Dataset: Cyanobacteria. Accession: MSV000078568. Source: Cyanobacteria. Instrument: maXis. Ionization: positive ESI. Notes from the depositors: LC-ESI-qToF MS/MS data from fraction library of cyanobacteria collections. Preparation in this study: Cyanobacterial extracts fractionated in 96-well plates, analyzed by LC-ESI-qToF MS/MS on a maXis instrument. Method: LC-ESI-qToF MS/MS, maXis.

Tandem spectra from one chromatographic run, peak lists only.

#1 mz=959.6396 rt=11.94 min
156.953 26, 226.951 100, 270.989 25, 297.126 30, 410.014 30, 430.915 71, 459.238 32, 492.847 25, 556.843 41, 557.384 32, 565.236 29, 576.438 28, 579.251 29, 847.554 34, 893.567 38, 894.542 23, 896.529 23, 955.629 39

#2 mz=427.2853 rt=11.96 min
149.026 8, 158.966 35, 226.952 100, 260.886 10, 294.943 6, 340.359 7, 343.945 6, 362.932 9, 380.276 9, 425.037 8, 425.221 6, 425.275 10, 425.464 8

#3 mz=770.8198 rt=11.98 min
105.956 7, 158.965 50, 184.796 7, 226.952 100, 294.938 8, 297.187 8, 304.297 7, 362.927 22, 419.209 7, 430.914 22, 475.232 8, 498.903 25, 499.894 10, 553.059 7, 566.892 31, 634.868 37, 700.649 8, 702.862 16

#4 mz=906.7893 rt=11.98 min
158.966 17, 226.953 100, 294.939 17, 352.897 13, 362.924 23, 430.916 23, 516.243 14, 537.234 17, 575.259 23, 576.254 13, 625.338 13, 634.879 32, 661.298 16, 662.302 19, 702.864 23, 835.612 13, 903.551 28, 904.558 20

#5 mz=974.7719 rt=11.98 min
226.952 100, 227.935 10, 228.949 14, 325.948 9, 362.925 18, 363.930 12, 420.892 10, 430.916 19, 498.895 11, 536.176 8, 565.390 10, 634.878 9, 702.864 16, 703.864 12, 770.855 13, 838.829 14, 971.745 12, 972.710 9

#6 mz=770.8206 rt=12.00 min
95.087 8, 127.117 7, 158.964 28, 226.953 100, 242.927 8, 247.906 9, 349.217 8, 362.926 23, 425.176 8, 430.759 8, 430.913 41, 498.901 43, 499.908 9, 566.888 25, 634.870 21, 634.912 12, 712.425 8, 767.531 10

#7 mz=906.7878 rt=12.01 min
158.962 8, 226.951 100, 362.931 30, 430.923 8, 498.898 16, 566.894 9, 575.264 11, 576.273 8, 625.336 8, 634.876 14, 661.297 10, 663.317 9, 702.861 18, 770.850 18, 838.831 15, 903.557 18, 904.566 10, 904.610 14

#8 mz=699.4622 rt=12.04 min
154.061 6, 155.177 8, 158.965 31, 226.951 60, 362.926 29, 421.282 7, 430.495 9, 430.915 100, 431.924 8, 498.909 14, 558.874 6, 566.885 13, 585.399 9, 632.905 9, 654.458 10, 665.489 8, 694.966 7, 697.453 8

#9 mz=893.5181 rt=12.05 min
158.966 4, 226.951 11, 294.936 4, 363.922 3, 430.906 4, 450.278 3, 537.228 3, 538.231 7, 539.242 100, 540.244 38, 541.238 3, 583.228 4, 615.257 6, 734.840 3, 829.908 3, 831.587 4, 889.599 4, 890.650 4

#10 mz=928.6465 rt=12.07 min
226.955 21, 259.095 28, 261.114 22, 277.112 24, 278.106 18, 287.091 27, 305.105 72, 323.114 100, 324.116 28, 363.155 19, 430.915 18, 759.500 41, 820.539 19, 868.665 29, 869.669 23, 871.628 56, 872.619 28, 926.665 83

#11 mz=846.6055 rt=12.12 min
226.954 100, 263.127 40, 305.213 38, 326.236 42, 351.814 37, 362.925 40, 375.347 38, 430.909 41, 460.979 36, 461.351 39, 472.910 40, 498.903 58, 506.858 40, 604.456 45, 734.520 58, 775.362 42, 785.602 38, 843.045 38

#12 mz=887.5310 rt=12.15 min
226.950 49, 255.140 11, 362.926 14, 430.921 12, 437.197 11, 437.235 10, 538.227 11, 539.240 100, 591.263 22, 592.259 10, 608.254 15, 609.273 17, 610.270 14, 615.241 12, 684.810 11, 774.725 10, 825.688 10, 883.720 10

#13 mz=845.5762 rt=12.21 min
179.107 25, 207.100 26, 207.129 34, 226.951 100, 235.101 74, 261.076 27, 279.086 59, 287.197 28, 298.108 25, 362.944 26, 561.329 61, 621.359 51, 673.469 40, 733.491 52, 734.500 35, 735.502 39, 785.595 37, 843.649 48

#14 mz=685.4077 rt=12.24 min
174.014 43, 217.079 37, 226.950 100, 294.938 73, 322.273 48, 352.894 50, 362.933 48, 384.234 48, 404.933 37, 447.900 38, 492.998 44, 532.892 38, 558.851 46, 597.928 38, 634.860 41, 650.871 42, 682.639 37, 683.436 55

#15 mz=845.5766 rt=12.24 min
218.930 35, 226.954 85, 235.099 58, 260.230 31, 262.189 42, 279.087 48, 430.908 60, 509.235 44, 535.257 38, 623.366 34, 634.884 33, 670.450 29, 673.463 29, 733.488 100, 734.506 57, 735.498 45, 785.576 56, 786.601 29

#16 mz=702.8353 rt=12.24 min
157.989 10, 158.965 67, 226.951 90, 227.961 8, 292.960 8, 361.228 9, 362.928 58, 430.915 100, 431.914 17, 466.524 10, 498.905 38, 499.908 15, 565.145 9, 566.891 29, 603.919 8, 634.879 18, 698.989 10, 700.640 9

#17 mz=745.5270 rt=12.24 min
158.961 40, 200.951 25, 226.955 42, 243.284 21, 245.122 22, 309.202 20, 362.927 37, 410.297 19, 427.268 19, 475.953 22, 521.312 29, 611.927 26, 633.376 20, 633.437 73, 634.437 100, 636.468 32, 709.378 52, 743.534 23

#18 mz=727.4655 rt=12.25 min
137.098 7, 174.950 5, 207.891 5, 226.953 12, 239.050 5, 310.218 5, 343.259 5, 369.070 6, 370.191 6, 372.669 6, 430.906 8, 439.236 5, 478.327 6, 558.884 6, 684.471 5, 685.434 100, 686.440 56, 687.447 10

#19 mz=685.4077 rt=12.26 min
115.115 36, 129.989 38, 174.164 47, 226.954 77, 249.146 40, 270.324 53, 285.193 39, 362.922 100, 397.236 41, 415.173 45, 497.289 42, 498.891 45, 565.921 44, 626.667 36, 650.409 49, 682.000 44, 682.699 37, 683.428 40

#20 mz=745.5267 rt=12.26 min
185.134 12, 197.983 11, 200.948 20, 226.952 34, 409.176 12, 409.217 12, 419.092 11, 475.940 10, 507.142 10, 521.313 57, 522.313 18, 524.337 12, 540.870 12, 633.435 100, 634.435 47, 635.450 22, 709.379 18, 743.575 10

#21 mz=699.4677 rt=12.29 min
119.128 8, 158.964 40, 226.952 100, 227.958 7, 294.941 15, 297.174 7, 362.926 22, 417.207 7, 430.914 75, 431.921 11, 488.805 7, 498.897 38, 533.076 10, 566.883 33, 567.893 7, 605.441 8, 628.951 8, 655.485 8

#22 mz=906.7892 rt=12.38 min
158.965 31, 226.953 100, 228.964 12, 294.945 13, 321.167 11, 362.928 43, 363.937 12, 430.917 49, 498.902 15, 566.884 38, 625.354 11, 634.875 66, 702.864 53, 704.872 20, 770.853 70, 903.564 23, 904.573 17, 904.647 14

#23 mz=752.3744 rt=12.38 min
226.947 7, 294.939 4, 333.270 3, 430.922 4, 611.431 3, 693.357 8, 694.356 4, 695.348 5, 709.382 100, 710.386 42, 711.380 49, 711.981 3, 712.384 8, 713.390 6, 714.405 3, 748.845 6, 749.508 4, 750.526 4

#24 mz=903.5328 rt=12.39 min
158.965 15, 226.954 100, 362.928 40, 430.924 19, 490.862 9, 498.904 16, 525.230 8, 566.888 13, 569.280 11, 606.256 10, 634.879 19, 702.095 10, 702.868 19, 747.572 10, 770.848 23, 770.911 10, 838.848 18, 872.847 10

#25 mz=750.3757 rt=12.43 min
226.953 2, 653.324 2, 693.346 5, 694.348 3, 695.343 3, 709.383 100, 710.386 37, 711.382 46, 712.381 16, 713.387 4

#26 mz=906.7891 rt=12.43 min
158.965 19, 226.804 11, 226.952 100, 227.950 11, 294.937 24, 295.941 12, 362.926 30, 430.914 16, 498.907 24, 534.255 10, 566.887 12, 606.285 12, 626.347 11, 634.879 37, 662.309 16, 702.867 16, 770.848 17, 904.655 12

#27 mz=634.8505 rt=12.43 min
90.979 8, 158.964 42, 225.896 9, 226.953 100, 227.957 16, 270.272 7, 288.943 8, 294.935 8, 296.328 8, 298.989 7, 362.925 56, 363.919 7, 409.290 7, 430.918 37, 498.892 14, 499.890 9, 631.443 8, 632.606 7

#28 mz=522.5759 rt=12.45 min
133.089 49, 182.964 44, 216.921 43, 226.953 68, 268.300 39, 270.315 100, 279.235 41, 317.904 43, 363.946 55, 385.167 44, 388.855 64, 464.507 42, 466.548 40, 480.506 47, 514.822 42, 519.575 42, 519.824 49, 520.586 83

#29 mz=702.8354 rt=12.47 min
147.122 16, 148.119 10, 158.965 31, 226.951 95, 289.096 11, 345.162 22, 361.138 21, 362.152 10, 362.926 20, 393.915 10, 401.222 28, 430.916 100, 431.922 11, 432.910 11, 498.905 27, 566.895 10, 634.869 11, 699.493 10

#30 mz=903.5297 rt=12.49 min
158.964 15, 216.921 7, 226.952 100, 294.946 10, 362.926 23, 430.911 19, 498.898 9, 538.290 6, 566.889 8, 610.309 6, 625.328 8, 626.350 6, 634.881 23, 702.863 28, 711.405 6, 770.846 21, 838.836 14, 901.576 8

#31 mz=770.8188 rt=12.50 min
147.115 9, 158.964 12, 226.952 100, 228.951 7, 294.934 12, 297.198 5, 362.928 13, 362.985 5, 417.007 10, 430.914 23, 431.916 5, 466.526 6, 473.074 22, 474.080 7, 498.901 24, 566.889 21, 634.872 16, 702.861 10
